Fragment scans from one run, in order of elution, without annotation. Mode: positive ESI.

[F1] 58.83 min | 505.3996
above 70% of base peak: [487.4710]
30-70%: [364.4283]
10-30%: [281.2139, 283.0474, 363.3448, 447.3769, 449.5159]
below 10%: [179.1949, 323.3207, 365.2139, 387.2832, 390.3860, 406.4028, 417.4368, 444.9809, 445.7642, 446.4212, 459.5228, 469.1754, 473.4816, 488.5112, 497.1317]

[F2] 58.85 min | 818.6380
above 70% of base peak: [633.6729]
10-30%: [632.8869, 759.7792, 760.8351]
below 10%: [184.1487, 631.7223, 634.8060, 677.7341, 800.8108]

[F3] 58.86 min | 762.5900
above 70% of base peak: [184.0204]
10-30%: [184.9878, 186.0164]

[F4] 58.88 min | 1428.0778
above 70% of base peak: [702.6628, 726.6012]
30-70%: [364.2586]
10-30%: [363.3604, 585.6963, 752.7985, 924.9336, 948.9663]
below 10%: [339.3009, 390.3290, 486.4808, 543.6041, 561.6526, 676.6967, 684.7070, 708.6876, 924.2478, 975.0265]

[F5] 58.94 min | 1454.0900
above 70% of base peak: [752.7153]
30-70%: [390.3274, 702.6317]
10-30%: [611.6422, 951.1055, 974.9709]
below 10%: [339.3724, 363.3965, 365.3862, 561.6674, 726.7456, 727.6727, 728.6583, 734.8088, 751.5974, 1001.1393]

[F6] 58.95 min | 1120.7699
above 70% of base peak: [616.8497, 634.9802, 1103.1935]
30-70%: [517.2089, 518.2203, 520.3505, 522.4902, 792.0924, 981.8815, 1008.9211, 1020.8524, 1086.5184, 1102.1552, 1103.9963]
10-30%: [419.4488, 494.1988, 542.5158, 614.9424, 648.6693, 686.8225, 796.8574, 1061.0979]

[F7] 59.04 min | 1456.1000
above 70% of base peak: [753.7597, 754.7587]
30-70%: [703.7081, 752.8578]
10-30%: [364.4026, 390.2985, 391.2927, 561.6882, 702.7810, 704.7786, 728.7336, 951.9780, 953.0140, 976.1664, 977.1155]
below 10%: [363.3842, 562.6343, 563.6262, 612.6448, 951.2543, 975.3010, 1003.1732]

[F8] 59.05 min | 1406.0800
above 70% of base peak: [703.6437]
30-70%: [364.3684, 702.7337, 704.6394, 926.9795]
10-30%: [339.3642, 340.2567, 365.2886, 561.6323, 562.6991, 563.5599, 925.0037, 925.9491]
below 10%: [366.2968, 390.4652, 391.2969, 685.6614, 686.7147, 701.8074, 952.0531, 952.9890, 1266.1998]

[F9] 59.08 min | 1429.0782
above 70% of base peak: [728.6445]
30-70%: [390.2554, 702.6196, 950.9799]
10-30%: [339.3366, 364.2408, 587.6654, 727.7900]
below 10%: [365.3131, 462.5145, 561.6727, 562.5627, 684.7563, 701.7091, 703.5821, 704.6139, 725.8057, 726.7281, 926.1287, 927.0258, 950.0780, 976.9944]

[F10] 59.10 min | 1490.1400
above 70% of base peak: [744.7661, 745.7866]
30-70%: [746.7584]
10-30%: [605.5887, 617.6829, 702.6653, 720.8293, 758.7959, 759.7193, 770.8260, 786.7703, 787.8312, 788.7126, 1431.5503]
below 10%: [504.4776, 591.6526, 630.7847, 732.7645, 761.8149, 929.2018, 929.8873, 963.8805]

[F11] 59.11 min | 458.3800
above 70% of base peak: [441.4369]

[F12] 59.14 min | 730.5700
above 70% of base peak: [184.0734, 340.2929]
30-70%: [339.2897, 341.2957]
10-30%: [391.2793]
below 10%: [293.3024, 390.2751, 392.2831, 399.7109, 712.5408, 730.5656]

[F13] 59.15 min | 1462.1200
above 70% of base peak: [618.6295, 744.7800, 760.7692]
30-70%: [617.6107, 619.7637, 718.6751, 758.8496, 759.8162]
10-30%: [364.3882, 591.7218, 732.7126, 927.8583, 982.2075]
below 10%: [592.5876, 702.7456, 704.7126, 729.8767, 734.6637, 901.6683, 982.9249, 1321.2095, 1444.6687]

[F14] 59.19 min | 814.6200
above 70% of base peak: [184.0089]
30-70%: [185.0101]
10-30%: [629.6365]
below 10%: [186.0269, 550.4866]

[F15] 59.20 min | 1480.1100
above 70% of base peak: [752.6946]
30-70%: [390.3741, 728.6763]
10-30%: [587.6969, 611.6324, 719.7284, 720.7628, 727.8124, 734.8126, 760.7665, 761.7645, 977.0240, 1000.9454]
below 10%: [339.2086, 363.4286, 718.6823, 735.8031, 751.7241, 753.7561, 762.7737, 778.8143, 943.8130]

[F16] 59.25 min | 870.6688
above 70% of base peak: [685.7263]
30-70%: [812.9021]
10-30%: [812.2167]
below 10%: [260.1969, 280.2656, 294.0977, 309.9729, 480.5308, 521.7852, 605.4069, 684.7057, 686.9363, 710.7682, 723.7234, 842.7190, 852.9364]

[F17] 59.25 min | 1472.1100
above 70% of base peak: [629.6758]
30-70%: [603.6525, 770.7005]
10-30%: [702.7271, 728.6010, 744.7592]
below 10%: [390.4394, 587.7195, 604.4454, 630.6098, 769.0659, 993.1548]

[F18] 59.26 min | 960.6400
above 70% of base peak: [356.1049, 357.1079]
30-70%: [258.1277]
10-30%: [259.1312, 358.1104]
below 10%: [232.1122, 233.1151, 260.1346, 276.1384, 277.1412]

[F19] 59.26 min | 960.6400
above 70% of base peak: [356.1618]
30-70%: [357.1033]
10-30%: [258.1151, 358.0736]
below 10%: [259.1145]

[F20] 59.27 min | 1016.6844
above 70% of base peak: [414.2011, 456.3835, 704.6570, 959.1451, 998.9965]
30-70%: [408.1864, 430.0971, 432.2586, 576.6476, 586.0621, 594.5037, 619.6196, 629.8732, 655.7131, 659.8197, 678.6509, 755.4219, 790.6583, 824.0444, 957.1141, 968.8895, 981.4084]

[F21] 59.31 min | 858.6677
above 70% of base peak: [673.7284]
10-30%: [799.5336, 800.7872, 840.7672]
below 10%: [184.0974, 246.1217, 248.1041, 468.4587, 494.3927, 659.9128, 675.7217, 717.9257, 730.2921, 733.2887, 821.8066, 822.7025, 841.7015]

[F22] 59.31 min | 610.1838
above 70% of base peak: [355.0702]
30-70%: [285.0099]
10-30%: [149.0450, 221.0845, 239.0950, 281.0514, 299.0620, 400.9850, 415.0369]
below 10%: [167.0556, 225.0431, 266.9990, 344.9767, 373.0812, 418.9957]

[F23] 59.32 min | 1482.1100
above 70% of base peak: [753.6970]
30-70%: [390.3273, 391.3387, 720.6960, 721.8194, 728.7349, 729.7687, 752.7067, 754.6611, 761.6963]
10-30%: [613.6682, 722.7867, 730.7627, 735.7990, 760.7786, 762.8333, 775.7709, 978.1136, 1002.0239]
below 10%: [979.0231, 1003.0466, 1422.4781]

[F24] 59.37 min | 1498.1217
above 70% of base peak: [629.6431, 630.6606, 770.7308]
30-70%: [655.7881, 656.7096, 728.7151, 771.7112, 796.6853, 797.6794]
10-30%: [390.3422, 729.6715, 1020.0562]
below 10%: [339.3316, 340.3934, 364.3404, 391.3294, 702.8221, 703.7011, 746.8193, 769.9390, 1017.8170, 1019.0093]

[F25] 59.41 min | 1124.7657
above 70% of base peak: [1107.0195]
30-70%: [538.4291, 566.2814, 638.7317]
10-30%: [358.4371, 392.4204, 498.4148, 499.0991, 522.2406, 539.0447, 550.5700, 552.6985, 562.5806, 729.3964, 782.9246, 800.8220, 880.6383, 936.7434, 963.1021, 1081.0786, 1107.9166]
below 10%: [605.7522]

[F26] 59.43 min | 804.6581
above 70% of base peak: [184.0733]
10-30%: [185.0769, 186.0779]
below 10%: [125.0001, 187.0820]

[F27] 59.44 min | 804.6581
above 70% of base peak: [184.0730, 619.6069]
30-70%: [185.1603, 746.7499, 786.7856]
10-30%: [186.1137, 605.6694, 642.8826, 663.8361, 744.9993, 745.7469, 787.7560]
below 10%: [339.3943, 414.4145, 441.2844, 606.8002, 620.2303, 635.8226, 640.6985, 702.7460, 706.5840, 761.6661]

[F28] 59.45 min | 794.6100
above 70% of base peak: [183.9954]
30-70%: [653.6910]
10-30%: [528.5250, 735.6552]
below 10%: [506.5215, 751.6641, 776.6953]

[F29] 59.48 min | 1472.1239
above 70% of base peak: [603.7889, 604.7822, 630.6992]
30-70%: [605.6991, 629.6861, 631.7302, 744.7355, 745.8093, 746.8394, 770.8201, 771.7436]
10-30%: [390.4354, 702.7947, 703.8751, 704.7826, 728.7147, 729.6741, 730.7764, 772.7860, 993.4872, 995.0538]
below 10%: [994.2197]

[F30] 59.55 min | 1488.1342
above 70% of base peak: [744.6591]
30-70%: [745.7247]
10-30%: [758.7684, 760.8229, 761.8168, 928.9139]
below 10%: [617.7220, 619.7090, 718.7228, 731.0377, 746.4615, 759.8992, 770.7838, 771.8070, 786.9099, 787.8421, 927.8405, 1429.3853, 1430.4675]

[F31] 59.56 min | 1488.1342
above 70% of base peak: [744.6899]
30-70%: [760.7949]
10-30%: [618.7494, 758.8027]
below 10%: [390.3707, 603.6974, 617.8295, 619.7422, 686.6251, 710.7784, 718.7327, 728.9421, 741.7988, 745.6373, 759.7568, 769.3367, 770.8805, 785.7424, 786.8912, 868.6887, 927.8756, 1429.2773]

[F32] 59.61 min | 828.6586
above 70% of base peak: [183.9914, 643.6832, 770.7273]
30-70%: [810.7668]
10-30%: [294.0641, 666.7970, 687.8060, 769.6638]
below 10%: [185.1053, 224.1065, 458.4308, 522.3752, 587.6178, 629.7201, 669.6678, 684.4431, 710.7343, 741.4844, 768.7585, 784.6200, 801.3276, 811.7590]

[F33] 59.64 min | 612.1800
above 70% of base peak: [357.0676]
30-70%: [285.0097, 355.0703, 356.0707]
10-30%: [149.0450, 167.0556, 221.0844, 223.0807, 239.0950, 286.0100, 287.0068, 299.0622, 301.0591, 402.9827, 417.0348, 420.9936]
below 10%: [222.0857, 240.0949, 241.0918, 281.0518, 283.0486, 300.0629]

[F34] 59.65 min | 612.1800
above 70% of base peak: [357.1519]
30-70%: [355.1530, 356.1376]
10-30%: [579.2371]
below 10%: [221.1487, 223.1791, 281.1442, 283.1792, 371.2246, 372.2456, 373.2204, 417.0932, 491.2481, 594.6625, 595.3205]

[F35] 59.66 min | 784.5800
above 70% of base peak: [643.6624]
30-70%: [184.0392]
10-30%: [724.6346, 725.5952]
below 10%: [600.6394, 601.6730, 723.5809, 726.5483]

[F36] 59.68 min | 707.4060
above 70% of base peak: [351.3607]
30-70%: [184.0398, 333.3725, 565.6606, 609.6414, 690.4733]
10-30%: [322.0330, 441.3010, 566.6198, 587.6187, 689.7568]
below 10%: [184.9769, 365.3892, 366.2980, 367.3727, 561.6425, 563.7260, 564.6409, 569.6650, 583.6473, 687.9352, 688.7240]

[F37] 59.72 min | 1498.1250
above 70% of base peak: [629.6650, 770.7122]
30-70%: [728.7174]
10-30%: [390.3443, 655.7593, 796.8773, 1019.0297]
below 10%: [341.3410, 364.3816, 587.7343, 630.8583, 702.7842, 769.2673, 771.6990, 796.2375]

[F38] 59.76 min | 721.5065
above 70% of base peak: [184.0288]
10-30%: [185.0419, 581.7141, 663.5585]
below 10%: [186.0365, 580.8072, 705.5281]

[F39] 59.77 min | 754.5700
above 70% of base peak: [390.3457]
10-30%: [365.3917, 391.3021, 736.6930]
below 10%: [364.3764, 392.3516, 416.3554, 613.6991]

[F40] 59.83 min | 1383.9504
above 70% of base peak: [1020.9692]
30-70%: [703.8473, 780.7394, 800.9985, 1053.7238, 1095.5452, 1136.9646]
10-30%: [657.8708, 786.9519, 787.7515, 801.7598, 1007.8086, 1039.7078, 1270.0883]
below 10%: [1142.9689, 1183.1941, 1323.9640]

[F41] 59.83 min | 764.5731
above 70% of base peak: [584.6826]
30-70%: [184.0491, 264.2548]
10-30%: [185.0483, 186.0484, 586.7830, 602.7072, 663.6478, 665.5753]
below 10%: [390.4243, 442.5038, 572.7242, 579.7179, 585.6677, 640.6633, 664.6976, 706.7440, 746.0924, 746.8965]

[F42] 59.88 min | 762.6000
above 70% of base peak: [184.0488]
10-30%: [184.9965, 663.5345]
below 10%: [186.0369, 607.5184, 719.7106]

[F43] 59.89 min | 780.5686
above 70% of base peak: [639.7209]
30-70%: [390.3261, 391.3254, 600.7101, 721.6788]
10-30%: [388.3338, 389.4460, 392.4089, 393.3350, 394.3661, 417.3613, 418.3760, 419.5004, 737.6698, 762.7267]
below 10%: [387.4759, 416.4625, 420.3654, 611.6447, 618.6041, 663.5953, 720.6882]

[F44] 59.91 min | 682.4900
above 70% of base peak: [664.8070]
30-70%: [665.5972]
below 10%: [184.1293, 259.2707, 297.2050, 384.3511, 428.1116, 454.5382, 537.7053, 539.7982, 562.7262, 563.7405, 565.7161, 584.7216, 598.7308, 626.6145, 640.8885, 646.6406, 666.2079]

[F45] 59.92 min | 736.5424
above 70% of base peak: [184.0734]
30-70%: [292.3002]
10-30%: [185.0771, 551.3307]
below 10%: [186.0779, 439.1930, 495.2650, 607.3891]

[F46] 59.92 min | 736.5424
above 70% of base peak: [663.5214]
30-70%: [184.0289]
10-30%: [185.1030, 292.3209]
below 10%: [186.0329, 293.3120, 607.6118, 608.5663, 611.6617, 612.6669, 662.3229, 664.7581, 718.6913]

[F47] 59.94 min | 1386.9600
above 70% of base peak: [1343.2554]
30-70%: [453.2870, 1022.8435, 1104.9034, 1341.2710]
10-30%: [797.8828, 928.2169, 1096.2881]

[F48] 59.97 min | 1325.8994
above 70% of base peak: [663.5747]
30-70%: [551.4037, 607.5340]
10-30%: [495.3585]
below 10%: [439.2896, 608.6097]

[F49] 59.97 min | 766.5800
above 70% of base peak: [390.3243]
10-30%: [377.3647, 707.6625, 748.6699]
below 10%: [376.2884, 391.2489, 404.3176, 585.6744, 586.6703, 625.5934, 663.5790, 723.5551]

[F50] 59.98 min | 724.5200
above 70% of base peak: [681.6127]
10-30%: [664.6921, 665.5972]
below 10%: [164.1071, 184.0940, 185.1839, 311.3040, 361.3843, 364.1904, 386.3121, 441.4373, 583.6746, 599.5854, 600.7412, 601.6381, 609.5746, 663.7086, 682.3799, 705.7365, 706.6995]

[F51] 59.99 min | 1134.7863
above 70% of base peak: [648.8196, 972.9440]
30-70%: [628.7356, 629.8301, 630.8574, 647.0006, 647.8478, 810.8203]
10-30%: [506.3227, 547.5503, 548.3661, 618.7410, 631.8024, 632.6282, 971.0430, 971.8871]
below 10%: [264.2918, 265.3315, 530.7123, 532.3740, 650.5292, 1116.9487]

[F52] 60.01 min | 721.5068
above 70% of base peak: [184.0194, 580.7465]
10-30%: [579.6487]
below 10%: [185.0398]

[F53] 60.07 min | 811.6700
above 70% of base peak: [184.0502]
10-30%: [752.5293, 793.7921]
below 10%: [184.8126]

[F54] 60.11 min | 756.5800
above 70% of base peak: [184.0733, 366.3085]
30-70%: [365.3052, 367.3116]
10-30%: [391.2807]
below 10%: [109.1010, 146.9823, 198.7847, 293.3038, 390.2768, 392.2838, 471.3800, 490.4984, 495.2451, 496.2511, 518.1788, 551.3149, 593.7622, 601.6080, 607.3835, 679.7056, 738.5625]

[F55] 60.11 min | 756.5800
above 70% of base peak: [391.3225]
30-70%: [390.3136, 392.3295, 738.7046]
10-30%: [365.3470, 366.3548, 367.3578]
below 10%: [184.1365, 417.3519, 615.6772]

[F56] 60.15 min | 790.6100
above 70% of base peak: [605.6567]
30-70%: [184.0560]
10-30%: [185.0645]
below 10%: [186.0057, 772.6925]

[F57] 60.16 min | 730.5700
above 70% of base peak: [391.3499, 589.6664]
30-70%: [364.3421, 365.3397, 366.3550, 390.3503, 392.3424, 712.7208]
10-30%: [339.3629, 340.3616, 341.3663, 367.3885, 393.3577, 711.6882]
below 10%: [184.2183, 394.3547]

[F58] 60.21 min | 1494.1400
above 70% of base peak: [184.0733]
10-30%: [605.5601, 606.5509]
below 10%: [124.9992, 185.0771, 293.2474, 382.2465, 495.2465, 607.5572, 664.4491, 766.9094, 794.5443, 922.3781, 964.6163, 1177.8560, 1185.1080, 1197.8280, 1238.2126, 1281.5149, 1297.2234, 1300.5345, 1403.3049]

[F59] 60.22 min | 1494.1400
above 70% of base peak: [606.6899, 747.6836]
30-70%: [605.6725, 607.6765, 746.6807, 748.7169]
below 10%: [745.4709, 1353.3918]

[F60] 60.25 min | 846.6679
above 70% of base peak: [184.0734]
10-30%: [185.0779, 495.2416, 551.3083]
below 10%: [99.1325, 116.0506, 184.1681, 199.1037, 407.8683, 454.6976, 515.5230, 661.6067, 800.9012, 801.4495, 836.2089]

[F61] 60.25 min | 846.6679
above 70% of base peak: [661.7176]
30-70%: [788.8293]
10-30%: [184.0940, 660.7482, 787.6708, 828.7435]
below 10%: [185.1563, 464.5695, 482.4876, 564.2987, 608.4967, 645.6821, 659.6522, 662.5875, 663.6508, 684.8483, 705.8091, 770.7665, 786.0879, 830.0294, 837.4731]

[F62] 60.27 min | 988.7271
above 70% of base peak: [970.8597]
30-70%: [646.7350]
10-30%: [808.9045]
below 10%: [258.0466, 357.1691, 384.2081, 385.2229, 426.2282, 427.1616, 428.1496, 628.7792, 664.7634, 826.7906, 930.7305, 969.7665, 971.6776]

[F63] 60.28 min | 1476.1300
above 70% of base peak: [605.6340, 606.6541]
30-70%: [607.7034, 729.6971, 730.7397, 746.5917, 747.6797, 748.7041]
10-30%: [589.7881, 728.6634, 997.1523]
below 10%: [364.3674, 365.3715, 390.3891, 391.3433, 392.3544, 587.8828, 588.8326, 631.6104, 969.8611, 971.0444, 995.9319]

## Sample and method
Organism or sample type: Homo sapiens
Acquired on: LTQ Orbitrap Velos
Study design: Lipidomics of primary human airway epithelial cells infected with recombinant icMERS-CoV or mock-treated, sampled over a 0 to 48 h time course. The design compares infected with time-matched mock cells to define the host lipid response.
Extract: MPLEx chloroform/methanol, lipid phase
Treatment: icMERS-CoV infection
Material: primary human airway epithelial cells
Method: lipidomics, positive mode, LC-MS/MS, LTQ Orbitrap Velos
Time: 12 h
Study: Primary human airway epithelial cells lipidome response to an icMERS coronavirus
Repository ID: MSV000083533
